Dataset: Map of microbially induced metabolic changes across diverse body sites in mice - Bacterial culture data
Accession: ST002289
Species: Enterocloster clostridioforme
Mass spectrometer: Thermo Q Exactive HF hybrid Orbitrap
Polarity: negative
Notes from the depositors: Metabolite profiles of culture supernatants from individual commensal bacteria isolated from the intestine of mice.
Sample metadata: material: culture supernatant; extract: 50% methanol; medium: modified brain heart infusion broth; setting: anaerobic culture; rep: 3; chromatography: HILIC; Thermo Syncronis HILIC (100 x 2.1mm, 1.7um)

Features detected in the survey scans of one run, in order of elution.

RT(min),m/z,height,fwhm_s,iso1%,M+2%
6.79,84.009,2.8e4,14,-,-
6.79,282.822,2.3e4,13,-,-
6.79,336.095,2.1e4,4,-,-
6.79,489.269,2.0e4,9,-,-
6.79,397.244,2.0e4,21,-,-
6.79,456.698,1.5e4,8,-,-
6.79,320.805,1.1e4,8,-,-
6.79,414.713,1.1e4,8,-,-
6.79,528.633,1.0e4,7,-,-
6.80,222.867,6.6e4,15,-,-
6.80,366.178,3.8e4,5,-,-
6.80,452.703,2.4e4,10,-,-
6.80,398.739,1.6e4,9,-,-
6.80,512.659,1.2e4,7,-,-
6.80,368.175,1.2e4,4,-,-
6.80,92.922,1.2e4,4,-,-
6.80,388.160,1.1e4,4,-,-
6.80,495.203,1.1e4,8,-,-
6.80,386.993,9.5e3,3,-,-
6.81,102.937,2.8e4,5,-,-
6.81,468.677,1.8e4,12,-,-
6.81,392.748,1.7e4,11,-,-
6.81,396.972,1.2e4,3,-,-
6.81,466.680,1.2e4,7,-,-
6.81,480.703,9.8e3,5,-,-
6.82,330.202,6.7e4,6,17,-
6.82,338.784,5.4e4,13,-,-
6.82,453.192,5.2e4,4,-,-
6.82,388.062,4.8e4,19,-,-
6.82,422.745,1.6e4,7,-,-
6.82,290.927,1.5e4,3,-,-
6.82,318.808,1.2e4,9,-,-
6.82,372.993,1.1e4,4,-,-
6.82,454.931,1.1e4,3,-,-
6.83,315.035,7.3e4,5,11,29
6.83,420.748,2.0e4,8,-,-
6.83,462.732,1.5e4,8,-,-
6.83,164.909,1.5e4,16,-,-
6.83,455.189,1.4e4,3,-,-
6.83,357.213,1.4e4,5,-,-
6.83,339.014,1.2e4,6,-,-
6.83,418.751,1.2e4,7,-,-
6.83,488.735,1.0e4,4,-,-
6.83,293.149,9.9e3,8,-,-
6.84,417.216,8.7e4,5,20,-
6.84,304.831,6.9e4,9,-,-
6.84,356.844,6.8e4,8,-,-
6.84,290.854,6.8e4,8,-,-
6.84,419.205,5.6e4,4,25,37
6.84,346.815,5.6e4,9,-,-
6.84,344.818,4.5e4,7,-,-
6.84,246.872,3.8e4,11,-,-
6.84,370.821,3.3e4,8,-,-
6.84,372.818,3.2e4,7,-,-
6.84,337.017,2.9e4,5,-,-
6.84,499.145,2.7e4,4,-,-
6.84,414.803,2.6e4,6,-,-
6.84,404.774,2.4e4,7,-,-
6.84,279.058,2.4e4,8,-,-
6.84,412.806,2.4e4,6,-,-
6.84,325.064,2.4e4,8,-,-
6.84,438.808,2.3e4,7,-,-
6.84,406.771,2.1e4,8,-,-
6.84,402.777,1.9e4,8,-,-
6.84,498.764,1.7e4,7,-,-
6.84,394.975,1.6e4,5,-,-
6.84,347.045,1.5e4,9,-,-
6.84,472.761,1.5e4,8,-,-
6.84,364.786,1.4e4,6,-,-
6.84,328.836,1.3e4,8,-,-
6.84,464.729,1.2e4,7,-,-
6.84,324.019,1.2e4,8,-,-
6.84,478.706,1.2e4,7,-,-
6.84,432.773,1.1e4,6,-,-
6.84,330.834,1.0e4,6,-,-
6.84,474.758,9.5e3,7,-,-
6.84,322.152,9.4e3,5,-,-
6.84,557.103,9.2e3,3,-,-
6.84,442.802,9.1e3,6,-,-
6.85,354.847,7.3e4,8,-,-
6.85,314.860,5.0e4,10,-,-
6.85,556.311,3.9e4,11,30,-
6.85,351.076,3.2e4,3,-,-
6.85,267.984,3.2e4,6,-,-
6.85,146.982,3.0e4,9,-,-
6.85,348.812,2.9e4,9,-,-
6.85,232.896,2.8e4,10,-,-
6.85,358.841,2.5e4,7,-,-
6.85,190.042,2.4e4,5,-,-
6.85,430.776,2.2e4,8,-,-
6.85,509.173,2.1e4,5,-,-
6.85,501.142,2.0e4,4,-,-
6.85,318.119,2.0e4,3,-,-
6.85,440.805,1.8e4,9,-,-
6.85,416.800,1.7e4,6,-,-
6.85,428.779,1.4e4,8,-,-
6.85,517.184,1.4e4,6,-,-
6.85,482.790,1.4e4,9,-,-
6.85,446.020,1.3e4,10,-,-
6.85,141.967,1.3e4,10,-,-
6.85,506.795,1.2e4,8,-,-
6.85,74.962,1.2e4,11,-,-
6.85,470.764,1.2e4,4,-,-
6.85,480.793,1.1e4,7,-,-
6.85,644.197,1.1e4,6,-,-
6.85,104.933,1.1e4,18,-,-
6.85,559.100,1.0e4,3,-,-
6.85,564.257,1.0e4,7,-,-
6.85,225.060,1.0e4,9,-,-
6.85,148.979,1.0e4,9,-,-
6.85,333.974,9.1e3,7,-,-
6.87,283.162,9.0e4,3,-,-
6.87,451.215,7.2e4,6,18,-
6.87,364.197,5.9e4,3,-,-
6.87,170.079,2.3e4,2,-,-
6.87,242.100,1.4e4,3,-,-
6.87,496.766,9.1e3,7,-,-
6.88,424.831,2.9e4,9,-,-
6.88,336.167,2.1e4,13,-,-
6.89,422.834,2.6e4,8,-,-
6.89,105.957,1.6e4,11,-,-
6.90,312.863,7.4e4,10,-,-
6.90,366.873,7.1e4,8,-,-
6.90,432.863,6.1e4,7,-,-
6.90,286.176,4.9e4,8,15,-
6.90,380.850,4.1e4,8,-,-
6.90,434.860,4.0e4,7,-,-
6.90,382.847,2.9e4,7,-,-
6.90,300.883,2.8e4,8,-,-
6.90,500.850,2.7e4,6,-,-
6.90,248.886,2.7e4,14,-,-
6.90,490.821,2.1e4,6,-,-
6.90,492.819,1.9e4,6,-,-
6.90,415.200,1.7e4,17,-,-
6.90,519.202,1.6e4,6,-,-
6.90,508.792,1.5e4,6,-,-
6.90,396.823,1.3e4,7,-,-
6.90,270.878,1.1e4,10,-,-
6.90,376.828,1.1e4,5,-,-
6.90,302.161,1.0e4,4,-,-
6.90,316.857,9.2e3,6,-,-
6.91,157.870,4.9e4,3,-,-
6.91,227.139,4.4e4,23,-,-
6.91,256.901,3.6e4,9,-,-
6.91,586.239,3.4e4,8,33,-
6.91,316.873,3.4e4,9,-,-
6.91,296.064,3.1e4,8,-,-
6.91,448.837,3.1e4,8,-,-
6.91,384.860,2.5e4,9,-,-
6.91,229.154,2.3e4,7,-,-
6.91,450.834,2.0e4,8,-,-
6.91,456.049,1.9e4,9,-,-
6.91,338.865,1.8e4,9,-,-
6.91,516.824,1.8e4,6,-,-
6.91,390.059,1.7e4,18,-,-
6.91,406.852,1.6e4,5,-,-
6.91,514.268,1.4e4,3,-,-
6.91,568.837,1.4e4,4,-,-
6.91,570.834,1.4e4,3,-,-
6.91,518.821,1.3e4,6,-,-
6.91,368.870,1.2e4,6,-,-
6.91,178.903,1.0e4,12,-,-
6.91,464.811,9.6e3,5,-,-
6.91,250.883,9.3e3,8,-,-
6.91,410.043,9.2e3,8,-,-
6.92,390.879,7.7e4,7,-,-
6.92,458.866,6.1e4,8,-,-
6.92,510.879,5.3e4,7,-,-
6.92,526.853,3.6e4,8,-,-
6.92,392.876,2.7e4,7,-,-
6.92,460.863,2.4e4,7,-,-
6.92,502.847,1.9e4,5,-,-
6.92,512.876,1.8e4,7,-,-
6.92,112.993,1.8e4,8,-,-
6.92,459.993,1.6e4,9,-,-
6.92,584.811,1.4e4,5,-,-
6.92,318.870,1.4e4,7,-,-
6.92,368.032,1.3e4,13,-,-
6.92,542.826,1.2e4,7,-,-
6.92,148.952,1.2e4,24,-,-
6.92,524.036,1.1e4,3,-,-
6.92,386.857,1.1e4,5,-,-
6.92,654.226,9.9e3,6,-,-
6.92,527.981,9.8e3,5,-,-
6.92,452.847,9.7e3,11,-,-
6.92,301.970,9.7e3,10,-,-
6.92,102.937,9.3e3,5,-,-
6.92,662.827,9.2e3,9,-,-
6.93,324.888,4.1e4,9,-,-
6.93,180.066,2.9e4,6,-,-
6.93,578.866,2.8e4,7,-,-
6.93,594.840,2.2e4,7,-,-
6.93,527.213,2.1e4,9,-,-
6.93,112.977,2.0e4,8,-,-
6.93,474.839,1.7e4,6,-,-
6.93,332.163,1.5e4,5,-,-
6.93,528.850,1.3e4,7,-,-
6.93,392.006,1.2e4,9,-,-
6.93,354.163,1.1e4,9,-,-
6.93,646.853,1.0e4,7,-,-
6.93,595.968,1.0e4,5,-,-
6.93,469.949,9.6e3,7,-,-
6.93,580.863,9.3e3,8,-,-
6.94,470.022,3.2e4,7,-,-
6.94,112.974,1.6e4,6,-,-
6.94,216.134,1.2e4,8,-,-
6.94,429.092,1.1e4,5,-,-
6.95,334.048,7.7e4,6,-,-
6.95,402.035,5.2e4,6,-,-
6.95,344.003,3.7e4,7,-,-
6.95,664.255,3.3e4,7,-,-
6.95,411.990,3.3e4,7,-,-
6.95,328.113,3.2e4,5,-,-
6.95,159.868,3.0e4,5,-,-
6.95,112.993,2.6e4,7,-,-
6.95,112.977,2.3e4,7,-,-
6.95,254.161,2.0e4,5,-,-
6.95,485.996,1.6e4,7,-,-
6.95,350.022,1.6e4,6,-,-
6.95,350.095,1.3e4,7,-,-
6.95,553.983,1.2e4,7,-,-
6.95,274.021,1.1e4,8,-,-
6.95,732.242,1.1e4,6,-,-
6.95,419.137,1.1e4,4,-,-
6.95,249.032,9.5e3,10,-,-
6.96,181.975,4.4e4,20,-,-
6.96,361.105,3.5e4,7,-,-
6.96,479.977,2.2e4,7,-,-
6.96,538.009,2.0e4,7,-,-
6.96,605.997,1.8e4,6,-,-
6.96,129.975,1.7e4,35,-,-
6.96,151.996,1.6e4,35,-,-
6.96,180.878,1.5e4,3,-,-
6.96,214.048,1.5e4,12,-,-
6.96,547.965,1.3e4,7,-,-
6.96,418.009,1.3e4,6,-,-
6.96,287.970,1.2e4,11,-,-
6.96,621.970,9.9e3,7,-,-
6.97,280.907,2.6e4,19,-,-
6.97,672.856,2.1e4,10,-,-
6.97,182.976,2.0e4,18,-,-
6.97,224.998,1.6e4,18,-,-
6.97,298.941,1.2e4,16,-,-
6.97,673.984,1.1e4,5,-,-
6.97,300.971,1.0e4,10,-,-
6.99,536.881,8.2e4,11,9,8
6.99,466.077,7.0e4,30,14,-
6.99,588.895,6.2e4,9,10,-
6.99,604.869,4.5e4,10,-,-
6.99,484.868,3.9e4,11,-,-
6.99,327.968,3.3e4,5,-,-
6.99,552.855,2.5e4,11,-,-
6.99,656.882,2.2e4,6,-,-
6.99,292.985,1.6e4,19,-,-
6.99,602.052,1.1e4,19,-,-
6.99,112.665,1.0e4,6,-,-
6.99,324.906,1.0e4,20,-,-
7.00,348.894,4.7e4,17,-,-
7.00,159.869,4.5e4,5,-,-
7.00,259.981,3.6e4,5,-,-
7.00,416.881,3.6e4,16,-,-
7.00,420.072,3.6e4,28,-,-
7.00,462.876,3.4e4,18,-,-
7.00,488.059,3.1e4,23,-,-
7.00,410.863,2.8e4,18,-,-
7.00,534.064,2.4e4,22,-,-
7.00,126.003,2.3e4,5,-,-
7.00,395.955,2.0e4,4,-,-
7.00,150.055,1.9e4,23,-,-
7.00,530.863,1.6e4,17,-,-
7.00,303.971,1.5e4,11,-,-
7.00,181.965,1.3e4,5,-,-
7.00,295.126,1.1e4,13,-,-
7.00,463.942,1.1e4,5,-,-
7.00,355.957,1.0e4,12,-,-
7.00,402.163,9.9e3,5,-,-
7.00,113.307,9.8e3,7,-,-
7.00,360.972,9.4e3,15,-,-
7.01,334.176,3.3e4,6,22,-
7.01,556.046,1.4e4,19,-,-
7.01,620.843,1.3e4,11,-,-
7.01,412.205,1.1e4,9,-,-
7.02,344.217,3.8e4,14,19,-
7.02,558.991,3.3e4,5,-,-
7.02,129.962,1.7e4,36,-,-
7.02,678.991,1.3e4,5,-,-
7.02,194.891,1.2e4,39,-,-
7.02,478.850,1.2e4,20,-,-
7.02,345.001,1.0e4,5,-,-
7.02,434.100,1.0e4,5,-,-
7.02,367.905,1.0e4,22,-,-
7.02,79.957,9.5e3,7,-,-
7.03,84.990,8.7e4,27,-,-
7.03,543.017,6.5e4,5,17,-
7.03,329.027,5.6e4,5,13,31
7.03,261.040,5.2e4,5,11,31
7.03,491.004,4.8e4,5,21,-
7.03,429.152,4.2e4,3,28,-
7.03,293.050,4.1e4,5,-,-
7.03,349.011,3.6e4,5,16,-
7.03,497.139,3.5e4,3,-,-
7.03,278.074,3.5e4,7,-,-
7.03,611.004,3.3e4,5,-,-
7.03,416.998,2.9e4,5,-,-
7.03,397.014,2.6e4,5,-,-
7.03,225.063,2.4e4,5,-,-
7.03,626.978,2.0e4,5,-,-
7.03,112.995,1.9e4,13,-,-
7.03,465.001,1.8e4,5,-,-
7.03,488.187,1.7e4,6,-,-
7.03,309.024,1.5e4,4,-,-
7.03,565.127,1.4e4,3,-,-
7.03,399.011,1.3e4,3,-,-
7.03,552.972,1.3e4,4,-,-
7.03,249.087,1.3e4,5,-,-
7.03,272.066,1.1e4,4,-,-
7.03,277.014,1.0e4,4,-,-
7.03,633.114,1.0e4,3,-,-
7.03,95.976,9.8e3,5,-,-
7.03,746.979,9.7e3,4,-,-
7.03,196.022,9.7e3,27,-,-
7.03,438.991,9.7e3,5,-,-
7.03,532.988,9.6e3,4,-,-
7.03,506.978,9.4e3,5,-,-
7.04,484.985,1.2e4,6,-,-
7.04,694.965,1.0e4,5,-,-
7.04,116.050,9.9e3,5,-,-
7.05,130.957,5.1e4,40,-,-
7.05,328.902,1.4e4,25,-,-
7.05,556.174,1.3e4,5,-,-
7.05,412.988,9.8e3,4,-,-
7.06,376.186,3.5e4,7,25,-
7.06,112.975,1.6e4,8,-,-
7.07,471.280,2.4e4,5,27,-
7.07,112.977,1.5e4,7,-,-
7.07,112.992,1.4e4,20,-,-
7.07,444.173,9.9e3,5,-,-
7.08,331.103,4.4e4,14,-,-
7.08,249.807,2.7e4,12,-,-
7.08,112.977,2.3e4,7,-,-
7.08,569.255,1.4e4,11,-,-
7.10,409.309,1.2e4,23,-,-
7.11,113.008,7.4e4,4,-,-
7.11,112.979,1.1e4,9,-,-
7.11,149.041,9.3e3,5,-,-
7.12,367.978,5.0e4,5,-,-
7.12,429.947,2.1e4,6,-,-
7.12,112.993,1.8e4,7,-,-
7.12,571.940,1.4e4,5,-,-
7.12,623.953,1.4e4,5,-,-
7.12,273.988,1.3e4,5,-,-
7.12,646.255,1.2e4,10,29,-
7.12,188.035,1.2e4,7,-,-
7.12,256.919,1.1e4,28,-,-
7.12,290.119,9.6e3,3,-,-
7.12,639.927,9.5e3,4,-,-
7.12,253.093,9.4e3,7,-,-
7.13,293.973,9.0e4,6,-,-
7.13,232.004,8.3e4,5,8,8
7.13,113.007,7.9e4,4,-,-
7.13,299.113,7.3e4,3,15,14
7.13,401.196,6.8e4,4,18,-
7.13,487.978,4.7e4,5,-,-
7.13,435.965,3.6e4,5,-,-
7.13,299.991,3.5e4,5,-,-
7.13,206.001,3.3e4,5,-,-
7.13,361.960,3.3e4,6,-,-
7.13,555.966,2.7e4,5,-,-
7.13,503.952,2.6e4,5,-,-
7.13,387.062,2.5e4,4,-,-
7.13,397.017,2.4e4,5,-,-
7.13,429.215,2.3e4,9,22,-
7.13,345.119,2.1e4,3,-,-
7.13,356.138,2.0e4,5,-,-
7.13,299.917,2.0e4,34,-,-
7.13,288.122,1.8e4,5,-,-
7.13,497.934,1.7e4,6,-,-
7.13,260.056,1.4e4,8,-,-
7.13,341.975,1.4e4,5,-,-
7.13,455.049,1.4e4,4,-,-
7.13,100.040,1.3e4,5,-,-
7.13,321.927,1.1e4,5,-,-
7.13,253.142,1.1e4,4,-,-
7.13,409.963,1.0e4,4,-,-
7.13,207.998,1.0e4,5,-,-
7.13,565.921,9.8e3,6,-,-
7.14,399.090,1.8e4,29,-,-
7.14,482.051,1.8e4,30,-,-
7.14,242.077,9.2e3,8,-,-
7.15,248.079,1.3e4,4,-,-
7.15,550.038,9.4e3,27,-,-
7.16,191.931,2.4e4,40,-,-
7.16,342.875,2.1e4,27,-,-
7.16,343.197,1.3e4,6,-,-
7.18,352.085,3.3e4,35,-,-
7.18,318.148,2.4e4,10,-,-
7.18,192.932,1.2e4,42,-,-
7.18,373.175,9.7e3,4,-,-
7.19,113.007,8.7e4,3,-,-
7.19,192.928,3.8e4,16,-,-
